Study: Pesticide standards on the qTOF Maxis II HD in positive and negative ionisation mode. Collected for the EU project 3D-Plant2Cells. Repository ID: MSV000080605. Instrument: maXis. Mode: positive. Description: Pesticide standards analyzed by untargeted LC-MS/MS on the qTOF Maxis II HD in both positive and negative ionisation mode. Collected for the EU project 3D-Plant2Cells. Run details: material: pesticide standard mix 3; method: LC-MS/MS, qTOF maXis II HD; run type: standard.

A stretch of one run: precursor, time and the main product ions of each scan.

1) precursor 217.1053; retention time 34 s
217.105 100
212.819 3
194.944 7
186.928 4
176.930 4
172.919 2
149.012 10
132.975 3
131.002 12
129.016 4
128.008 7
119.063 3
100.994 10
88.952 3

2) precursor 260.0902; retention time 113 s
260.091 100
238.975 3
228.978 3
186.985 4
172.965 9
171.959 11
149.015 10
144.010 3
131.002 15
127.015 4
119.058 8
112.991 4
92.047 8
91.043 6

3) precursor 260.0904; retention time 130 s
260.090 100
228.980 5
186.991 2
172.968 11
171.959 21
170.967 5
149.013 8
148.063 10
147.051 3
144.949 11
131.001 3
119.060 5
92.046 4
91.042 6

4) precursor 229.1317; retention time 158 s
173.093 8
172.092 100
157.067 10
142.992 6
142.042 4
124.982 7
116.028 28
108.045 3
89.018 5

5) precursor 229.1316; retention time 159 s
229.132 34
172.091 100
170.968 3
157.067 12
156.055 4
142.991 3
142.046 5
124.982 5
116.028 29
89.017 5
74.006 5

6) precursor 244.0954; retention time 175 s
244.095 100
222.994 3
213.079 7
203.022 5
199.181 21
197.012 3
193.019 4
185.012 10
165.994 5
148.992 4
147.983 5
129.020 10
93.043 6
72.043 7

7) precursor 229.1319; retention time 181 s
229.131 85
173.095 4
172.970 5
172.091 100
157.067 14
156.059 7
153.036 5
150.065 3
142.042 12
141.064 9
124.982 3
116.028 21
74.929 5
74.006 4

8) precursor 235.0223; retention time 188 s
235.022 45
189.964 6
174.965 6
161.969 43
134.958 22
126.999 5
125.003 5
73.047 4
72.044 100

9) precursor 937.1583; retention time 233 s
550.063 6
412.088 13
411.092 12
410.090 87
381.069 11
380.077 20
379.072 54
234.017 10
218.005 15
217.011 11
216.007 100
186.053 19

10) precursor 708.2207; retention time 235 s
412.088 11
411.093 12
410.090 92
381.070 8
380.077 22
379.071 56
234.017 10
218.005 13
217.011 11
216.007 100
186.053 17

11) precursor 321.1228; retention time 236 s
321.123 18
253.093 8
236.090 7
235.086 100
141.013 10
119.086 37
117.069 9
116.070 4
91.056 3

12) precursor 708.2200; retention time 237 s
412.087 9
411.093 11
410.090 83
381.070 7
380.078 23
379.071 53
234.017 10
218.005 14
217.011 10
216.007 100
186.053 18

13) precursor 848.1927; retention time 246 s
808.003 38
553.066 7
552.061 42
551.064 31
550.064 100
322.126 6
321.123 48
320.176 3
319.180 10
235.086 26

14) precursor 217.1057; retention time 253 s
217.105 100
171.921 2
150.104 2
149.069 2
148.066 9
147.056 3
129.016 10
128.005 10
119.059 5
100.996 11
99.000 2
92.048 4

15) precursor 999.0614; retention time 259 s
513.028 15
512.033 15
511.029 100

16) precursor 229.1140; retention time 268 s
229.112 12
173.095 3
172.091 100
157.068 10
156.062 4
142.044 5
116.028 20
89.017 3
74.006 4

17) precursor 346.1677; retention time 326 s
346.167 42
234.041 5
208.027 11
168.996 6
167.994 100
166.986 6
137.132 7
136.022 5
135.014 3
123.118 8
109.100 19
95.086 7
81.069 12

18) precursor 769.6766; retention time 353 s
769.679 100
247.013 16
232.997 8
231.016 5
229.001 28
217.001 6
214.986 14
213.006 30
198.992 16
197.012 28
196.979 7
194.997 12
180.980 5
179.001 9

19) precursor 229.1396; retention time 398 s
229.142 28
211.126 12
173.092 8
172.091 100
167.063 6
157.068 7
156.059 5
148.088 4
142.043 7
116.028 33
74.004 4

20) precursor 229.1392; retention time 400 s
229.142 29
211.129 10
173.094 6
172.091 100
167.065 4
157.067 9
156.061 4
153.049 3
116.028 16
95.061 3
89.017 4

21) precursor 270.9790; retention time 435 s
230.138 15
229.135 14
225.127 4
189.110 18
169.030 4
157.038 9
148.089 17
135.003 100
124.085 12

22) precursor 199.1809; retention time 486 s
199.181 73
158.964 29
153.958 24
135.946 21
128.951 23
125.004 21
114.971 20
108.960 30
100.944 19
97.007 20
90.947 100
72.937 48
72.044 25
71.929 24

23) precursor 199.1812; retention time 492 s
199.183 100
176.977 34
158.963 20
128.950 25
125.961 22
114.972 19
108.960 34
107.949 15
106.991 34
100.945 18
90.948 76
89.941 26
72.937 37
72.044 68

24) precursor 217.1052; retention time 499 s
217.106 100
194.943 7
184.956 2
176.934 3
148.063 14
148.042 3
143.025 2
130.982 2
129.013 15
128.009 13
126.981 2
119.060 5
100.995 7
82.036 2
